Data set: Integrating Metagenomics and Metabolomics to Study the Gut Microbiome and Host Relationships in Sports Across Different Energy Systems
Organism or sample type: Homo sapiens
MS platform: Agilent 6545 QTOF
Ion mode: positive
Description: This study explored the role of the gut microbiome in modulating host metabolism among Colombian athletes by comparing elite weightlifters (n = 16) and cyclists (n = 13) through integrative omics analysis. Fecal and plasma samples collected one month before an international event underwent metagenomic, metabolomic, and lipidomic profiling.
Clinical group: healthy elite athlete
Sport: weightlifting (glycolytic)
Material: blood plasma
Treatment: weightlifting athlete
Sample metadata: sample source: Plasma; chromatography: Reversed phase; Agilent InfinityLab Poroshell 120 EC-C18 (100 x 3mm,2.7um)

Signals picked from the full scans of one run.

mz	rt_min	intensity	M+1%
889.529	13.10	1.7e3	59
908.508	13.10	1.5e3	83
149.036	13.10	1.3e3	-
111.117	13.10	1.3e3	-
88.932	13.10	1.2e3	-
96.938	13.10	1.2e3	-
224.128	13.11	4.5e3	-
249.185	13.11	2.0e3	-
463.342	13.11	2.0e3	-
447.347	13.11	1.9e3	-
59.930	13.11	1.7e3	-
147.080	13.11	1.4e3	-
512.417	13.13	7.7e3	35
504.308	13.13	5.8e3	-
464.314	13.13	3.5e3	-
483.368	13.13	3.2e3	-
619.309	13.13	2.9e3	-
517.373	13.13	2.8e3	-
905.482	13.13	2.7e3	71
119.087	13.13	2.5e3	-
538.244	13.13	2.4e3	-
732.607	13.13	2.1e3	-
191.143	13.13	2.0e3	-
505.350	13.13	1.8e3	-
491.373	13.13	1.6e3	-
566.455	13.13	1.4e3	-
755.542	13.13	1.3e3	-
717.591	13.13	1.2e3	-
886.497	13.13	1.1e3	-
279.232	13.15	6.6e3	16
619.491	13.15	5.2e3	51
360.290	13.15	4.8e3	-
529.376	13.15	3.8e3	35
880.477	13.15	2.9e3	-
165.091	13.15	2.2e3	-
341.287	13.15	2.1e3	-
221.190	13.15	1.9e3	-
790.613	13.15	1.6e3	-
461.325	13.15	1.6e3	-
141.113	13.15	1.5e3	-
747.606	13.15	1.3e3	-
107.086	13.15	1.3e3	-
359.207	13.15	1.2e3	-
336.326	13.15	1.2e3	-
304.227	13.16	2.6e3	-
883.497	13.16	1.5e3	-
323.278	13.16	1.4e3	-
725.557	13.16	1.2e3	-
485.350	13.18	4.4e3	36
441.322	13.18	4.4e3	36
247.206	13.18	1.9e3	-
762.554	13.18	1.7e3	-
730.537	13.18	1.3e3	-
185.117	13.18	1.2e3	-
556.443	13.20	6.2e3	-
414.322	13.20	3.1e3	-
397.296	13.20	3.1e3	-
770.569	13.20	1.8e3	72
271.155	13.20	1.8e3	-
691.276	13.20	1.6e3	-
315.181	13.20	1.5e3	-
718.579	13.20	1.2e3	-
487.280	13.21	6.6e3	-
125.000	13.21	6.2e3	-
812.514	13.21	5.7e3	115
808.032	13.21	3.6e3	98
548.406	13.21	2.5e3	-
616.269	13.21	1.5e3	-
614.339	13.21	1.5e3	-
864.481	13.21	1.4e3	-
623.292	13.23	7.9e3	40
580.291	13.23	6.2e3	49
550.829	13.23	5.8e3	101
869.374	13.23	5.5e3	49
543.345	13.23	4.5e3	57
619.294	13.23	4.5e3	47
535.356	13.23	4.1e3	54
258.110	13.23	4.0e3	-
641.452	13.23	3.8e3	-
797.038	13.23	3.7e3	138
314.030	13.23	3.6e3	-
606.287	13.23	3.3e3	56
825.002	13.23	3.3e3	-
1091.701	13.23	3.1e3	75
566.340	13.23	2.8e3	-
826.002	13.23	2.8e3	-
608.324	13.23	2.7e3	-
805.027	13.23	2.5e3	-
823.503	13.23	2.0e3	-
943.112	13.23	2.0e3	102
844.493	13.23	1.9e3	-
927.634	13.23	1.8e3	-
680.216	13.23	1.6e3	-
945.122	13.23	1.3e3	-
811.367	13.23	1.3e3	-
594.340	13.23	1.2e3	-
550.387	13.24	4.3e3	-
592.348	13.24	3.0e3	-
820.589	13.24	2.4e3	-
568.336	13.24	2.1e3	-
842.987	13.24	1.8e3	95
680.429	13.24	1.6e3	-
316.026	13.24	1.5e3	-
681.431	13.26	2.4e3	66
634.494	13.26	2.0e3	-
565.329	13.26	1.8e3	-
669.432	13.26	1.6e3	-
629.294	13.26	1.6e3	-
613.262	13.26	1.3e3	-
600.469	13.28	4.4e3	-
788.665	13.28	2.2e3	-
662.253	13.28	2.1e3	-
891.356	13.28	1.7e3	-
520.338	13.28	1.5e3	-
796.527	13.29	3.5e3	-
776.575	13.29	2.6e3	-
769.555	13.29	1.7e3	-
341.287	13.29	1.3e3	-
207.174	13.29	1.2e3	-
781.621	13.29	1.2e3	-
115.964	13.31	1.6e3	-
773.622	13.31	1.2e3	-
298.364	13.31	1.2e3	-
862.509	13.33	1.5e3	-
719.536	13.33	1.2e3	-
118.098	13.33	1.1e3	-
74.938	13.34	1.7e3	-
865.528	13.34	1.4e3	-
99.948	13.34	1.2e3	-
429.321	13.34	1.1e3	-
688.521	13.36	3.2e3	50
222.113	13.36	1.6e3	-
140.069	13.36	1.4e3	-
486.379	13.38	4.1e3	-
461.325	13.38	2.0e3	-
519.405	13.38	1.9e3	-
57.070	13.38	1.6e3	-
421.332	13.38	1.3e3	-
285.243	13.39	2.4e3	-
746.568	13.39	1.8e3	-
223.169	13.39	1.6e3	-
489.355	13.39	1.5e3	-
478.351	13.39	1.2e3	-
349.295	13.39	1.2e3	-
149.046	13.39	1.1e3	-
336.326	13.41	5.3e3	-
644.495	13.41	4.8e3	35
529.350	13.41	3.7e3	-
282.280	13.41	3.1e3	-
376.319	13.41	2.8e3	-
591.458	13.41	1.3e3	-
508.340	13.43	1.8e3	-
600.506	13.43	1.2e3	-
583.325	13.44	4.0e3	29
890.529	13.44	1.5e3	-
847.539	13.44	1.1e3	-
62.929	13.44	1.1e3	-
468.442	13.46	4.2e3	-
744.554	13.46	1.8e3	-
465.355	13.46	1.1e3	-
261.221	13.48	1.6e3	-
503.334	13.49	4.1e3	53
219.175	13.49	2.5e3	-
71.086	13.49	1.7e3	-
416.368	13.49	1.3e3	-
735.570	13.49	1.2e3	-
572.370	13.51	3.8e3	-
97.101	13.51	3.0e3	-
121.028	13.51	2.0e3	-
592.470	13.51	1.9e3	-
287.223	13.51	1.8e3	-
101.060	13.51	1.6e3	-
81.070	13.51	1.6e3	-
131.085	13.51	1.4e3	-
251.128	13.51	1.3e3	-
688.522	13.53	3.3e3	45
157.123	13.53	3.2e3	-
97.065	13.53	3.0e3	-
383.205	13.53	2.6e3	-
167.107	13.53	2.6e3	-
309.222	13.53	2.1e3	-
386.382	13.53	2.1e3	-
692.495	13.53	1.9e3	-
731.608	13.53	1.9e3	-
203.128	13.53	1.8e3	-
907.494	13.53	1.7e3	-
502.329	13.53	1.7e3	-
736.521	13.53	1.7e3	-
860.668	13.53	1.4e3	-
338.377	13.53	1.3e3	-
865.490	13.53	1.3e3	-
512.417	13.54	3.8e3	-
467.371	13.54	2.7e3	-
55.055	13.54	1.8e3	-
718.584	13.54	1.2e3	-
887.510	13.54	1.2e3	-
263.238	13.54	1.1e3	-
223.170	13.56	5.3e3	-
796.586	13.56	4.8e3	-
507.366	13.56	3.5e3	35
468.389	13.56	3.4e3	-
228.233	13.56	3.3e3	-
349.294	13.56	1.4e3	-
763.565	13.56	1.2e3	-
866.534	13.56	1.1e3	-
644.495	13.57	4.5e3	33
521.324	13.57	2.0e3	-
105.033	13.57	2.0e3	-
230.248	13.57	1.5e3	-
132.102	13.57	1.5e3	-
277.216	13.57	1.5e3	-
663.452	13.57	1.2e3	-
112.099	13.57	1.2e3	-
468.419	13.57	1.1e3	-
466.358	13.59	3.4e3	-
424.363	13.59	1.5e3	-
488.312	13.59	1.4e3	-
271.319	13.59	1.4e3	-
600.469	13.61	5.5e3	34
199.169	13.61	4.7e3	-
604.442	13.61	2.0e3	54
552.402	13.62	4.8e3	30
574.265	13.62	2.1e3	-
344.317	13.62	2.0e3	-
730.493	13.62	1.7e3	-
748.538	13.62	1.2e3	-
233.190	13.62	1.1e3	-
648.468	13.64	2.5e3	49
556.442	13.66	5.5e3	40
163.076	13.66	2.6e3	-
579.220	13.66	2.5e3	-
117.935	13.66	1.9e3	-
114.091	13.66	1.5e3	-
924.486	13.66	1.3e3	-
117.959	13.66	1.1e3	-
580.417	13.67	2.4e3	86
96.938	13.67	1.4e3	-
125.000	13.67	1.4e3	-
790.628	13.67	1.1e3	-
512.415	13.69	5.7e3	32
532.374	13.69	3.2e3	50
413.306	13.69	2.1e3	-
715.575	13.69	1.5e3	-
921.456	13.69	1.4e3	-
752.556	13.69	1.2e3	-
448.349	13.69	1.2e3	-
122.054	13.69	1.1e3	-
561.414	13.71	3.3e3	-
530.357	13.71	2.4e3	-
896.451	13.71	1.6e3	-
74.938	13.71	1.4e3	-
725.557	13.71	1.4e3	-
865.527	13.71	1.1e3	-
558.403	13.72	5.0e3	54
399.327	13.72	4.5e3	-
425.215	13.72	3.7e3	-
129.018	13.72	3.2e3	-
139.003	13.72	2.9e3	-
185.081	13.72	2.8e3	-
111.008	13.72	1.7e3	-
559.400	13.72	1.7e3	-
121.072	13.72	1.6e3	-
150.026	13.72	1.6e3	-
560.416	13.72	1.4e3	-
504.342	13.72	1.2e3	-
468.390	13.74	6.4e3	33
302.019	13.74	2.7e3	-
824.559	13.74	2.3e3	-
451.364	13.74	1.7e3	-
341.287	13.74	1.2e3	-
575.503	13.74	1.2e3	-
491.372	13.74	1.1e3	-
325.180	13.76	7.6e3	-
376.319	13.76	6.5e3	35
424.364	13.76	6.1e3	-
479.370	13.76	5.9e3	34
407.337	13.76	5.4e3	-
319.300	13.76	3.3e3	-
339.272	13.76	2.3e3	-
771.573	13.76	1.7e3	-
140.068	13.76	1.4e3	-
797.653	13.76	1.3e3	-
75.954	13.76	1.2e3	-
363.311	13.77	7.3e3	27
319.285	13.77	4.7e3	-
536.391	13.77	4.5e3	42
538.388	13.77	3.9e3	50
107.049	13.77	3.3e3	-
263.238	13.77	3.2e3	-
406.330	13.77	2.6e3	-
568.458	13.77	2.5e3	-
297.242	13.77	2.2e3	-
838.553	13.77	2.0e3	-
341.266	13.77	1.6e3	-
346.009	13.77	1.5e3	-
781.624	13.77	1.3e3	-
281.267	13.77	1.2e3	-
724.527	13.77	1.2e3	-
785.709	13.77	1.2e3	-
386.234	13.79	4.7e3	37
85.942	13.79	3.7e3	-
280.264	13.79	3.3e3	-
391.188	13.79	2.4e3	-
445.332	13.79	2.1e3	-
205.122	13.79	2.0e3	-
372.254	13.79	2.0e3	-
195.121	13.79	1.5e3	-
587.456	13.79	1.2e3	-
863.507	13.79	1.1e3	-
441.296	13.79	1.1e3	-
514.377	13.81	3.0e3	-
421.332	13.81	2.3e3	-
98.972	13.81	1.7e3	-
577.407	13.81	1.7e3	-
441.322	13.81	1.4e3	-
628.465	13.81	1.2e3	-
754.572	13.82	1.7e3	-
735.568	13.82	1.4e3	-
788.554	13.82	1.2e3	-
449.363	13.84	3.7e3	-
489.355	13.84	2.5e3	-
816.639	13.84	1.9e3	-
450.366	13.84	1.9e3	-
125.000	13.84	1.4e3	-
702.559	13.84	1.2e3	-
745.557	13.84	1.2e3	-
281.248	13.86	5.0e3	-
809.646	13.86	4.9e3	-
93.956	13.86	2.5e3	-
492.365	13.86	2.3e3	-
277.217	13.86	2.1e3	-
485.382	13.86	1.8e3	-
779.538	13.86	1.5e3	-
101.060	13.86	1.3e3	-
419.352	13.86	1.2e3	-
456.406	13.87	5.7e3	-
718.566	13.87	2.2e3	58
922.460	13.87	1.3e3	-
932.502	13.87	1.1e3	-
507.272	13.89	6.5e3	36
300.290	13.89	5.6e3	-
523.245	13.89	4.1e3	53
505.350	13.89	3.1e3	-
889.529	13.89	2.1e3	-
502.323	13.89	2.0e3	-
380.316	13.89	1.9e3	-
794.527	13.89	1.5e3	57
815.696	13.89	1.5e3	-
718.588	13.89	1.5e3	-
821.624	13.89	1.3e3	-
503.314	13.89	1.3e3	-
441.297	13.89	1.2e3	-
658.509	13.89	1.2e3	-
416.366	13.89	1.1e3	-
507.366	13.90	5.6e3	-
485.324	13.90	2.8e3	-
189.112	13.90	2.7e3	-
823.540	13.90	1.2e3	-
619.492	13.92	6.8e3	-
77.941	13.92	4.7e3	-
531.366	13.92	2.9e3	-
750.501	13.92	2.6e3	-
461.325	13.92	1.4e3	-
866.522	13.92	1.3e3	-
717.555	13.94	3.0e3	-
521.421	13.94	2.3e3	-
409.332	13.94	2.1e3	-
158.154	13.94	1.7e3	-
483.370	13.94	1.6e3	-
121.040	13.94	1.6e3	-
812.552	13.94	1.4e3	-
132.102	13.94	1.3e3	-
858.495	13.94	1.3e3	-
848.547	13.94	1.3e3	-
833.651	13.94	1.1e3	-
880.478	13.95	5.3e3	-
536.407	13.95	5.3e3	33
116.972	13.95	4.2e3	-
87.937	13.95	2.2e3	-
907.500	13.95	1.7e3	-
449.324	13.95	1.7e3	-
628.375	13.95	1.6e3	-
448.350	13.95	1.6e3	-
828.552	13.95	1.5e3	-
799.541	13.95	1.5e3	-
765.563	13.95	1.3e3	-
96.938	13.95	1.3e3	-
725.559	13.95	1.2e3	-
865.517	13.95	1.2e3	-
854.463	13.95	1.1e3	-
904.478	13.97	7.1e3	-
479.371	13.97	6.6e3	-
820.527	13.97	5.5e3	66
620.495	13.97	3.2e3	-
920.454	13.97	2.5e3	-
338.363	13.97	2.0e3	-
886.508	13.97	2.0e3	-
675.544	13.97	1.7e3	-
864.502	13.97	1.6e3	-
439.377	13.97	1.5e3	-
